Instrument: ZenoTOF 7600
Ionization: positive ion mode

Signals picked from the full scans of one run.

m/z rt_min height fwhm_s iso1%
575.041 2.48 1.7e2 4 -
557.050 2.49 3.2e2 1 -
555.101 2.51 9.7e2 1 24
533.120 2.51 6.5e2 5 28
556.052 2.51 1.8e2 2 -
853.095 2.51 1.8e2 1 31
591.033 2.51 1.8e2 1 -
506.996 2.53 4.0e2 4 -
675.326 2.55 1.9e2 1 -
506.745 2.55 4.0e2 5 6
608.012 2.56 2.1e2 1 -
507.246 2.56 2.6e2 1 -
801.287 2.57 1.9e2 2 -
669.176 2.57 1.7e2 3 -
741.196 2.59 1.8e2 2 -
505.101 2.60 2.0e2 7 -
522.138 2.60 1.9e2 6 -
668.178 2.60 2.3e2 1 -
557.051 2.63 2.5e2 1 27
591.034 2.63 2.2e2 1 -
577.036 2.70 3.2e2 1 -
505.100 2.71 1.7e2 7 -
563.051 2.75 2.2e2 13 -
557.052 2.76 1.9e2 1 -
741.197 2.76 1.9e2 5 67
525.005 2.78 5.1e2 3 -
507.241 2.78 5.1e2 3 -
524.504 2.79 8.4e2 3 14
524.755 2.79 8.3e2 3 36
699.003 2.79 1.8e2 2 181
506.991 2.79 5.9e2 2 6
505.097 2.79 1.8e2 2 -
507.492 2.80 1.8e2 2 -
585.533 2.81 4.9e2 1 -
563.774 2.82 2.6e2 2 -
694.002 2.83 3.1e2 2 -
577.752 2.83 5.5e2 2 46
577.249 2.83 4.1e2 1 -
640.965 2.83 3.0e2 2 -
538.011 2.83 1.4e3 3 39
